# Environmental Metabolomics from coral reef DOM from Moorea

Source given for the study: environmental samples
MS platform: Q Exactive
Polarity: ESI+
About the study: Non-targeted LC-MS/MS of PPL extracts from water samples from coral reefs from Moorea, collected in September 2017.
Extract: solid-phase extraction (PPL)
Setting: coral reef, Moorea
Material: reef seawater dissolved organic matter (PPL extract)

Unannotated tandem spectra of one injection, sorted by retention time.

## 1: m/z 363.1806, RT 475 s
mass = 363.180, 345.170, 285.149, 257.154, 303.159, 331.155, 239.144, 225.128, 197.133, 243.138, 157.102, 299.165, 317.175, 119.086, 121.101, 159.117, 93.070, 183.117
norm. int. = 100, 43, 42, 33, 30, 29, 27, 27, 27, 27, 26, 26, 26, 25, 25, 25, 24, 24

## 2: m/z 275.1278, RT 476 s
mass = 275.128, 215.107, 229.123, 173.096, 257.117, 187.112, 95.086, 243.102, 171.117, 257.154, 215.143, 119.086, 145.101, 105.070, 159.081, 159.117, 147.117, 175.112
norm. int. = 100, 75, 47, 45, 44, 39, 38, 33, 33, 32, 32, 31, 30, 30, 29, 29, 28, 28

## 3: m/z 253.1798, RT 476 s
mass = 159.117, 221.154, 173.133, 177.127, 199.148, 119.086, 193.159, 133.101, 217.159, 157.101, 147.117, 161.096, 99.080, 143.086, 235.169, 253.179, 105.070, 95.086
norm. int. = 100, 85, 83, 68, 50, 49, 43, 41, 41, 40, 34, 26, 26, 25, 25, 24, 24, 24

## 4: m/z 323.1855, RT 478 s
mass = 101.060, 255.215, 185.134, 118.086, 323.185, 231.102, 245.118, 305.175, 287.164, 130.086, 245.154, 157.101, 253.199, 184.134, 145.101, 159.117, 187.152, 217.122
norm. int. = 100, 98, 76, 69, 61, 58, 54, 51, 51, 50, 50, 47, 46, 44, 43, 41, 41, 40

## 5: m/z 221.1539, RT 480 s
mass = 193.159, 221.154, 165.091, 177.128, 119.086, 161.133, 123.081, 105.070, 95.086, 175.148, 125.060, 133.101, 203.143, 81.070, 109.101, 147.117, 203.180, 107.086
norm. int. = 100, 66, 29, 20, 15, 13, 12, 12, 11, 11, 11, 10, 8, 8, 8, 7, 7, 7

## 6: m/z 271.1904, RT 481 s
mass = 221.154, 113.096, 193.159, 85.101, 129.055, 81.070, 95.086, 177.128, 141.091, 99.081, 111.044, 271.190, 101.060, 125.096, 119.086, 161.133, 175.148, 123.081
norm. int. = 100, 39, 33, 27, 26, 25, 24, 21, 14, 13, 12, 12, 11, 11, 11, 10, 10, 8

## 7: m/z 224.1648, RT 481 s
mass = 224.165, 206.154, 164.107, 178.123, 152.107, 163.100
norm. int. = 100, 63, 19, 4, 3, 3

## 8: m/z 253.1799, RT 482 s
mass = 151.076, 97.029, 123.081, 221.154, 221.118, 129.055, 253.178, 111.044, 133.101, 193.122, 119.086, 177.127, 95.086, 159.117, 175.112, 161.096, 193.159, 147.117
norm. int. = 100, 49, 44, 25, 21, 13, 11, 10, 9, 8, 8, 8, 8, 7, 7, 7, 7, 7

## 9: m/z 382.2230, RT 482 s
mass = 347.186, 365.197, 301.179, 291.195, 273.185, 319.190, 117.055, 147.117, 139.076, 217.123, 195.138, 155.107, 283.169, 245.117, 125.060, 329.174, 255.174, 193.122
norm. int. = 100, 50, 26, 21, 19, 18, 11, 9, 9, 9, 8, 8, 8, 8, 7, 7, 7, 6

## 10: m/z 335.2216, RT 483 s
mass = 317.211, 335.222, 305.211, 243.138, 299.201, 173.133, 95.086, 219.138, 205.123, 217.123, 171.117, 119.086, 199.148, 81.070, 159.117, 167.071, 157.102, 185.133
norm. int. = 100, 51, 51, 44, 41, 40, 32, 32, 30, 29, 28, 25, 23, 22, 22, 20, 20, 19

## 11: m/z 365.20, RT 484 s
mass = 347.186, 365.196, 301.179, 273.185, 81.070, 287.164, 217.122, 245.118, 119.086, 319.191, 227.108, 95.086, 315.158, 259.134, 227.143, 133.102, 171.117, 157.101
norm. int. = 100, 78, 55, 50, 43, 42, 42, 39, 39, 37, 37, 37, 36, 36, 36, 36, 36, 35

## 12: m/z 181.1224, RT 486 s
mass = 111.044, 125.060, 181.122, 107.086, 135.117, 135.081, 145.101, 163.112, 93.070, 95.086, 83.049, 121.065, 121.101, 109.065, 153.074, 153.128, 81.070, 111.080
norm. int. = 100, 30, 26, 23, 21, 20, 20, 17, 12, 11, 9, 5, 5, 4, 4, 4, 4, 4
